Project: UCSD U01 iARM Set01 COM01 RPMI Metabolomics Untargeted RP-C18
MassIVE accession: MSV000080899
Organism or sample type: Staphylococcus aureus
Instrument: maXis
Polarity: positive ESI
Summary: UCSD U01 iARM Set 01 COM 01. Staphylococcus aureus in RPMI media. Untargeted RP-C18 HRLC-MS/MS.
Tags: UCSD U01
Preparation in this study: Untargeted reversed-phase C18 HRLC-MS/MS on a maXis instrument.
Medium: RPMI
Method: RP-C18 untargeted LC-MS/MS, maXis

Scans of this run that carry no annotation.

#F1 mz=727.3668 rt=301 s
-----
Mz 374.1703 Int 999
Mz 402.1619 Int 483
Mz 211.1515 Int 480
Mz 183.1562 Int 430
Mz 375.1727 Int 249
Mz 326.2161 Int 194
Mz 403.1653 Int 150
Mz 116.0778 Int 145
Mz 229.1615 Int 98
Mz 212.1531 Int 80
Mz 499.2195 Int 79
Mz 500.2219 Int 64
Mz 612.3032 Int 51
Mz 376.1748 Int 47
Mz 307.0866 Int 45
Mz 437.2141 Int 42
Mz 184.1600 Int 38
Mz 279.0943 Int 35
Mz 327.2234 Int 34
Mz 244.1368 Int 33
Mz 397.2161 Int 33
Mz 70.0710 Int 26
-----

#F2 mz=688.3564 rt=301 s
-----
Mz 335.1582 Int 999
Mz 183.1560 Int 689
Mz 211.1510 Int 549
Mz 363.1536 Int 546
Mz 268.0789 Int 272
Mz 336.1588 Int 227
Mz 326.2164 Int 179
Mz 116.0771 Int 141
Mz 70.0728 Int 115
Mz 364.1580 Int 103
Mz 460.2052 Int 96
Mz 212.1527 Int 88
Mz 229.1622 Int 87
Mz 184.1590 Int 61
Mz 327.2134 Int 59
Mz 243.1410 Int 52
Mz 250.0688 Int 50
Mz 86.1042 Int 46
Mz 573.2928 Int 41
Mz 279.0909 Int 39
Mz 365.1580 Int 39
Mz 337.1589 Int 38
Mz 461.2052 Int 35
Mz 230.1216 Int 33
Mz 335.0853 Int 27
Mz 251.1599 Int 23
-----

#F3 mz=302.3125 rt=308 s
-----
Mz 302.3131 Int 999
Mz 284.3013 Int 121
Mz 106.0930 Int 68
Mz 88.0838 Int 48
-----

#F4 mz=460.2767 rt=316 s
-----
Mz 119.0922 Int 999
Mz 135.0860 Int 398
Mz 120.0953 Int 189
Mz 107.0928 Int 108
Mz 281.1463 Int 73
Mz 111.0500 Int 42
-----

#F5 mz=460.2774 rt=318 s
-----
Mz 119.0920 Int 999
Mz 135.0872 Int 504
Mz 120.0945 Int 155
Mz 107.0925 Int 153
Mz 281.1473 Int 81
Mz 147.0732 Int 80
Mz 129.0642 Int 59
Mz 136.0882 Int 46
Mz 415.2210 Int 44
-----

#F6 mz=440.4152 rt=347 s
-----
Mz 340.3268 Int 999
Mz 283.2691 Int 715
Mz 440.4158 Int 536
Mz 341.3301 Int 251
Mz 284.2726 Int 204
Mz 300.2943 Int 152
Mz 102.0975 Int 142
Mz 123.1221 Int 77
Mz 301.2988 Int 54
Mz 85.0713 Int 50
Mz 366.3401 Int 25
Mz 285.2788 Int 23
-----

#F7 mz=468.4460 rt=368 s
-----
Mz 368.3584 Int 999
Mz 468.4469 Int 765
Mz 311.2985 Int 589
Mz 369.3612 Int 296
Mz 312.3034 Int 208
Mz 102.0969 Int 199
Mz 328.3250 Int 177
Mz 329.3283 Int 61
Mz 412.3860 Int 47
-----

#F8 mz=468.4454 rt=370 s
-----
Mz 368.3576 Int 999
Mz 468.4467 Int 604
Mz 311.2987 Int 567
Mz 369.3598 Int 279
Mz 312.3026 Int 182
Mz 328.3266 Int 147
Mz 133.0908 Int 97
Mz 465.3141 Int 69
Mz 102.0961 Int 61
Mz 370.3658 Int 59
Mz 85.0704 Int 57
Mz 329.3343 Int 54
Mz 103.1028 Int 50
Mz 177.1171 Int 47
-----

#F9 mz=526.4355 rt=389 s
-----
Mz 133.0915 Int 999
Mz 327.2060 Int 544
Mz 89.0664 Int 511
Mz 177.1187 Int 358
Mz 239.1539 Int 143
Mz 283.1822 Int 93
Mz 178.1212 Int 66
Mz 328.2105 Int 61
Mz 134.0928 Int 54
-----

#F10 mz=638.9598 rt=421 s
-----
Mz 175.1393 Int 999
Mz 233.1765 Int 406
Mz 117.0963 Int 336
-----

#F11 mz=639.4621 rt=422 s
-----
Mz 117.0968 Int 999
Mz 175.1373 Int 442
Mz 233.1769 Int 430
Mz 291.2177 Int 212
Mz 371.2458 Int 165
-----

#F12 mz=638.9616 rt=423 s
-----
Mz 117.0964 Int 999
Mz 175.1377 Int 834
Mz 115.0794 Int 399
-----
